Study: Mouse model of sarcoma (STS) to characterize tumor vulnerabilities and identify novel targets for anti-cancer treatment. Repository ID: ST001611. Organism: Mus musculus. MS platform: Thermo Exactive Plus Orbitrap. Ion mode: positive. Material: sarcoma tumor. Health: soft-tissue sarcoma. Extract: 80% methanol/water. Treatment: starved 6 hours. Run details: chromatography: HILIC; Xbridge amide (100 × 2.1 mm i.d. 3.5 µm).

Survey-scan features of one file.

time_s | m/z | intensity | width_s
246 | 114.062 | 1.4e5 | 8
246 | 740.523 | 9.7e4 | 27
246 | 869.614 | 9.6e4 | 18
246 | 274.202 | 9.4e4 | 18
246 | 280.264 | 5.5e4 | 12
246 | 896.629 | 4.1e4 | 22
246 | 87.174 | 2.8e4 | 17
246 | 164.057 | 2.6e4 | 31
246 | 731.598 | 2.5e4 | 42
246 | 84.284 | 2.3e4 | 10
246 | 692.522 | 2.3e4 | 13
248 | 114.070 | 1.2e5 | 22
248 | 718.538 | 1.1e5 | 33
248 | 882.602 | 3.5e4 | 37
248 | 152.022 | 3.0e4 | 23
248 | 740.559 | 2.8e4 | 27
248 | 115.095 | 2.5e4 | 22
248 | 840.551 | 2.3e4 | 22
249 | 114.070 | 1.6e5 | 17
249 | 130.086 | 1.5e5 | 6
250 | 114.062 | 1.6e5 | 8
250 | 895.630 | 9.7e4 | 21
250 | 228.129 | 7.7e4 | 17
250 | 286.274 | 7.6e4 | 10
250 | 268.264 | 5.1e4 | 9
250 | 193.109 | 2.5e4 | 14
251 | 115.063 | 2.5e5 | 22
251 | 89.616 | 2.2e5 | 13
251 | 730.592 | 1.2e5 | 28
251 | 359.241 | 6.4e4 | 70
251 | 769.557 | 6.0e4 | 31
251 | 816.591 | 5.4e4 | 38
251 | 258.109 | 4.9e4 | 22
251 | 312.196 | 4.3e4 | 8
251 | 351.100 | 3.9e4 | 42
251 | 756.609 | 3.3e4 | 17
251 | 703.626 | 2.9e4 | 13
251 | 92.509 | 2.9e4 | 9
253 | 123.055 | 3.1e5 | 5
253 | 435.167 | 3.0e4 | 16
253 | 560.406 | 2.6e4 | 23
254 | 226.082 | 8.0e4 | 21
254 | 264.232 | 4.8e4 | 7
254 | 278.186 | 3.3e4 | 7
255 | 112.051 | 1.5e5 | 31
255 | 765.561 | 3.9e4 | 30
255 | 184.170 | 3.5e4 | 10
255 | 139.062 | 3.0e4 | 9
255 | 339.141 | 3.0e4 | 17
255 | 191.085 | 2.7e4 | 22
255 | 329.230 | 2.5e4 | 21
255 | 228.123 | 2.4e4 | 13
255 | 269.101 | 2.3e4 | 21
257 | 332.243 | 4.0e5 | 16
257 | 111.055 | 1.9e5 | 8
257 | 74.097 | 1.8e5 | 12
257 | 136.048 | 1.4e5 | 19
257 | 371.168 | 8.5e4 | 17
257 | 822.601 | 3.7e4 | 31
257 | 707.591 | 2.3e4 | 38
257 | 194.135 | 2.3e4 | 17
258 | 114.091 | 2.4e5 | 16
259 | 794.568 | 1.6e5 | 35
259 | 859.606 | 4.3e4 | 42
259 | 282.192 | 2.5e4 | 8
260 | 153.041 | 4.7e5 | 18
260 | 130.086 | 4.3e5 | 14
260 | 123.055 | 3.4e5 | 10
260 | 114.063 | 9.6e4 | 5
260 | 356.280 | 4.1e4 | 5
260 | 123.989 | 3.2e4 | 35
260 | 366.152 | 3.1e4 | 16
260 | 231.145 | 2.6e4 | 25
260 | 504.850 | 2.6e4 | 8
260 | 279.132 | 2.2e4 | 9
262 | 166.073 | 4.2e5 | 9
262 | 806.601 | 2.0e5 | 29
262 | 806.630 | 1.7e5 | 37
262 | 745.558 | 1.4e5 | 32
262 | 764.558 | 7.9e4 | 27
262 | 115.050 | 5.5e4 | 21
262 | 288.192 | 3.7e4 | 23
262 | 807.673 | 3.6e4 | 35
262 | 92.620 | 2.9e4 | 8
263 | 722.513 | 3.7e4 | 33
264 | 74.097 | 1.7e5 | 38
264 | 429.240 | 1.3e5 | 30
264 | 806.489 | 1.2e5 | 9
264 | 185.115 | 4.7e4 | 17
264 | 200.184 | 4.2e4 | 63
264 | 437.303 | 2.5e4 | 23
264 | 267.099 | 2.4e4 | 22
264 | 110.071 | 2.2e4 | 37
266 | 764.523 | 4.2e5 | 39
266 | 744.555 | 3.1e5 | 33
266 | 89.728 | 1.7e5 | 31
266 | 89.841 | 1.2e5 | 22
266 | 807.634 | 9.5e4 | 36
266 | 334.311 | 7.1e4 | 7
266 | 466.322 | 5.6e4 | 7
